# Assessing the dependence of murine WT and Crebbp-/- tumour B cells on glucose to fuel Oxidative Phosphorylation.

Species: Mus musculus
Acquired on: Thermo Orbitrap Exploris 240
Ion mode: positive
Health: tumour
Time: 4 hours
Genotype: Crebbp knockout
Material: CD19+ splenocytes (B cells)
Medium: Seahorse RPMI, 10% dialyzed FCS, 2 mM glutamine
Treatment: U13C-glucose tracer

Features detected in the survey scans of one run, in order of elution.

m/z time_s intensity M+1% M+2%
208.133 455 8.1e4 - -
289.139 455 7.2e4 - -
472.266 455 6.9e4 - -
113.084 455 6.1e4 - -
270.148 455 5.8e4 - -
271.227 455 5.4e4 - -
250.051 456 9.7e5 - -
169.986 456 2.5e5 - -
157.074 456 5.5e4 - -
132.080 457 3.8e5 - -
381.074 457 1.7e5 - -
406.203 457 7.6e4 - -
132.083 457 5.8e4 - -
317.154 457 5.3e4 - -
570.180 457 5.8e5 - -
110.071 457 2.0e5 - -
381.146 457 1.7e5 - -
592.162 457 1.2e5 - -
172.133 457 8.2e4 - -
616.287 457 7.9e4 - -
420.161 457 6.8e4 - -
227.164 457 6.6e4 - -
403.127 457 5.4e4 - -
170.058 458 5.2e5 - -
367.165 458 4.1e5 - -
464.636 458 1.1e5 - -
486.281 458 9.0e4 - -
413.119 458 8.4e4 - -
235.077 458 7.6e4 - -
572.176 458 7.2e4 - -
139.018 458 7.1e4 - -
570.681 458 6.8e4 - -
129.066 459 3.4e5 - -
339.170 459 5.7e4 - -
251.103 459 5.4e4 - -
405.200 460 3.1e5 - -
507.672 460 1.2e5 - -
252.049 460 9.9e4 - -
571.183 460 9.4e4 - -
291.069 460 5.4e4 - -
461.139 461 2.6e5 18 -
445.667 461 1.3e5 - -
321.115 461 1.2e5 - -
518.663 461 8.4e4 - -
166.975 461 7.3e4 - -
106.086 462 1.4e5 - -
178.059 462 8.9e4 - -
427.154 462 8.3e4 - -
212.033 462 7.6e4 - -
275.091 462 5.7e4 - -
110.027 463 5.9e5 - -
550.709 463 2.0e5 - -
87.044 463 1.1e5 - -
368.168 463 8.4e4 - -
256.059 463 8.3e4 - -
434.039 463 6.4e4 - -
181.122 463 6.1e4 - -
213.148 463 5.7e4 - -
656.253 464 7.6e5 24 11
405.209 464 2.3e5 - -
229.199 464 5.4e4 - -
339.621 465 3.9e5 27 -
192.138 465 2.4e5 - -
212.138 465 1.1e5 - -
251.054 465 9.3e4 - -
416.028 465 9.1e4 - -
76.076 465 7.5e4 - -
402.128 466 4.7e5 - -
591.234 466 2.4e5 26 -
189.123 466 1.2e5 - -
423.647 466 1.1e5 - -
226.050 466 9.8e4 - -
527.143 466 9.3e4 - -
529.287 466 8.6e4 - -
399.120 466 8.4e4 - -
391.131 466 6.4e4 - -
380.134 466 6.2e4 - -
634.271 466 5.5e4 - -
191.040 467 5.3e5 - -
130.046 467 1.4e5 - -
505.161 467 1.4e5 - -
210.072 467 9.1e4 - -
369.020 467 6.0e4 - -
475.705 467 5.9e4 - -
207.065 467 5.8e4 - -
316.055 467 5.4e4 - -
499.144 468 8.4e4 - -
163.133 468 7.7e4 - -
483.179 468 7.4e4 - -
174.112 468 7.2e4 - -
671.150 468 5.8e4 - -
469.705 468 5.6e4 - -
380.146 469 9.8e5 - -
293.146 469 9.4e5 12 -
152.032 469 3.3e5 - -
88.076 469 3.1e5 - -
337.110 469 2.9e5 - -
131.047 469 1.6e5 - -
331.093 469 1.5e5 - -
109.076 469 1.2e5 - -
